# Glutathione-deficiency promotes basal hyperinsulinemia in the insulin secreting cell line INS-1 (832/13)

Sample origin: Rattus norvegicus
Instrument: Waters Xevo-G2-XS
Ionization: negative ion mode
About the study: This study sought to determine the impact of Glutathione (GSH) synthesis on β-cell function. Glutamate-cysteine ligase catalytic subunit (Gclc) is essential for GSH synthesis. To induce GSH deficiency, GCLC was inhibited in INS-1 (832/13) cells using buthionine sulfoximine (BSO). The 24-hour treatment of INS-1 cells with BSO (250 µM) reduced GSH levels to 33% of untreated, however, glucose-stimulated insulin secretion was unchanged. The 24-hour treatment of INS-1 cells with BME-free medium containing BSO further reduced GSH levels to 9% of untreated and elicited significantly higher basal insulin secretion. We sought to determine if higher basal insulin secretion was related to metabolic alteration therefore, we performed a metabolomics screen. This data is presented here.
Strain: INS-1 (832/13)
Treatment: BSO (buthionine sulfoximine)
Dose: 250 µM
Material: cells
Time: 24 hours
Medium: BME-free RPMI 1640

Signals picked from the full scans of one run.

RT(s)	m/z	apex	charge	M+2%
252	165.032	2.7e4	-	-
252	189.065	7.2e3	-	-
252	188.082	5.2e3	-	-
253	248.031	6.2e3	-	-
253	317.147	5.7e3	-	-
253	333.122	5.9e4	1	8
253	198.073	1.8e4	1	3
254	414.244	6.3e3	1	-
254	621.263	6.1e3	1	-
255	806.291	3.2e4	1	34
255	975.341	7.6e3	1	46
255	299.454	6.8e4	1	-
255	468.184	4.0e4	1	15
255	305.157	3.6e4	-	-
255	721.199	2.7e4	1	31
255	904.267	1.7e4	1	47
255	890.253	8.9e3	1	40
255	343.172	6.3e3	-	-
255	1073.319	5.7e3	-	-
255	550.188	5.5e3	1	-
255	552.150	8.4e4	1	21
255	735.217	5.7e4	1	32
255	130.350	5.0e4	-	-
255	468.189	4.2e4	1	14
255	130.843	1.5e4	-	-
255	819.178	1.4e4	1	42
255	636.109	1.1e4	1	33
255	204.020	1.0e4	-	-
255	304.154	8.2e3	-	-
255	135.103	7.4e3	-	-
255	1002.248	7.2e3	1	54
255	988.233	6.0e3	1	56
255	734.088	5.9e3	-	-
256	481.076	8.5e4	1	17
256	664.143	6.6e4	1	26
256	650.126	4.6e4	1	28
256	136.106	2.3e4	-	-
256	833.196	2.1e4	1	37
256	467.060	2.0e4	1	22
256	748.104	1.9e4	1	37
256	762.120	1.9e4	1	35
256	565.037	1.8e4	1	27
256	383.098	1.3e4	1	16
256	846.085	1.1e4	1	46
256	663.014	9.2e3	1	38
256	917.158	8.6e3	-	-
256	931.172	8.4e3	1	50
256	272.099	6.4e3	-	-
256	550.194	5.2e3	1	-
256	579.053	5.6e4	1	28
256	397.115	2.7e4	1	-
256	760.994	7.0e3	-	-
256	691.047	2.6e4	1	36
256	677.032	2.2e4	1	36
256	395.986	1.8e4	-	-
256	228.339	1.4e4	-	-
256	775.008	1.3e4	1	50
256	860.096	9.6e3	1	44
256	234.083	6.0e3	-	-
256	495.960	5.8e3	-	-
257	507.979	6.6e4	1	27
257	326.041	5.9e4	1	13
257	312.025	2.1e4	1	16
257	493.963	1.9e4	-	-
257	789.021	1.3e4	1	50
257	743.871	7.6e3	-	-
257	1010.903	6.4e3	1	69
257	872.988	5.0e3	1	63
257	591.939	1.0e4	-	-
257	841.849	7.9e3	-	-
257	855.860	6.8e3	1	66
257	759.883	5.0e3	-	-
257	939.828	1.2e4	-	-
257	757.885	7.9e3	-	-
257	925.812	6.2e3	-	-
257	605.956	2.9e4	1	37
257	703.934	2.5e4	1	41
257	689.919	1.1e4	-	-
257	801.912	9.2e3	1	58
257	237.056	7.6e3	-	-
257	843.847	5.4e3	-	-
257	787.896	5.2e3	-	-
258	619.971	4.2e4	1	34
258	717.948	3.0e4	1	45
258	953.842	9.2e3	1	73
258	1037.803	6.8e3	-	-
258	1051.818	6.0e3	-	-
259	756.757	1.2e4	-	-
259	658.779	7.5e3	-	-
259	574.817	6.5e3	-	-
259	328.900	1.1e4	-	-
259	817.926	5.9e3	1	-
259	494.957	5.6e3	-	-
260	815.926	1.2e4	-	-
260	758.755	6.8e3	-	-
260	913.905	5.5e3	-	-
260	854.737	2.0e4	1	67
260	840.720	6.0e3	-	-
260	218.103	7.5e4	1	-
261	770.774	3.1e4	1	58
261	688.810	2.7e4	1	22
261	672.795	2.4e4	1	55
261	316.080	2.0e4	-	-
261	800.782	7.0e3	-	-
261	143.977	6.6e3	-	-
261	687.816	5.9e3	-	-
261	952.714	1.6e4	1	76
261	872.749	1.1e4	1	21
261	1050.694	1.0e4	1	82
261	858.729	5.5e3	-	-
261	956.706	5.3e3	-	-
261	804.770	5.1e3	-	-
261	868.752	6.2e4	1	65
261	784.788	5.7e4	1	62
261	588.833	1.6e4	-	-
261	590.834	9.4e3	-	-
261	788.785	9.2e3	1	-
261	426.877	8.2e3	-	-
261	624.830	5.3e3	-	-
261	902.747	5.2e3	-	-
261	774.769	5.1e3	-	-
261	722.806	5.1e3	-	-
262	980.747	7.2e4	1	78
262	353.288	6.8e4	1	8
262	686.812	5.5e4	-	-
262	966.729	4.5e4	-	-
262	1078.725	4.2e4	1	77
262	451.307	3.8e4	-	-
262	968.729	3.4e4	1	31
262	356.942	2.9e4	1	-
262	59.014	2.6e4	-	-
262	886.764	1.9e4	-	-
262	1162.687	1.6e4	1	88
262	1082.718	1.2e4	1	30
262	818.788	1.1e4	-	-
262	255.254	1.1e4	-	-
262	916.765	1.1e4	1	69
262	451.412	9.8e3	-	-
262	335.929	9.7e3	-	-
262	1112.723	8.5e3	1	68
262	1074.752	8.3e3	1	81
262	1180.697	8.3e3	1	-
262	453.137	7.2e3	-	-
262	524.856	6.4e3	-	-
262	1126.738	6.4e3	1	-
262	820.784	6.3e3	-	-
262	1060.741	5.9e3	1	96
262	976.776	5.9e3	1	72
262	257.967	5.8e3	-	-
262	330.897	5.7e3	-	-
262	422.888	7.4e4	1	25
262	618.845	7.3e4	1	42
262	940.810	6.8e4	1	67
262	926.793	5.4e4	1	62
262	157.217	4.9e4	-	-
262	650.873	4.9e4	1	9
262	716.823	4.4e4	1	51
262	520.866	4.2e4	1	37
262	454.919	4.1e4	1	5
262	1038.787	3.6e4	1	80
262	647.135	3.6e4	-	-
262	1024.773	3.4e4	1	74
262	748.851	3.2e4	1	11
262	814.800	3.0e4	1	58
262	549.135	2.9e4	-	-
262	552.896	2.7e4	1	9
262	1064.710	2.6e4	1	88
262	846.827	2.4e4	1	14
262	636.857	2.3e4	-	-
262	1176.703	2.1e4	1	94
262	912.779	2.0e4	1	71
262	1136.761	2.0e4	1	99
262	1122.747	2.0e4	1	93
262	734.834	1.7e4	-	-
262	144.972	1.7e4	-	-
262	437.117	1.6e4	-	-
262	832.812	1.5e4	-	-
262	1010.756	1.5e4	1	75
262	128.958	1.4e4	-	-
262	226.936	1.3e4	-	-
262	944.808	1.2e4	1	20
262	440.904	1.2e4	-	-
262	538.879	1.1e4	-	-
262	622.835	1.1e4	-	-
262	604.831	1.1e4	-	-
262	720.811	1.1e4	-	-
262	1042.783	9.5e3	1	23
262	930.791	9.4e3	-	-
262	1108.733	9.4e3	1	92
262	702.808	8.9e3	-	-
262	1068.704	8.6e3	-	-
262	1028.768	8.5e3	-	-
262	310.896	8.3e3	-	-
262	342.925	7.9e3	-	-
262	1172.731	7.8e3	1	91
262	1126.750	7.6e3	1	-
262	408.872	7.3e3	-	-
262	633.117	7.1e3	-	-
262	1148.673	7.1e3	1	82
262	1166.679	6.7e3	-	-
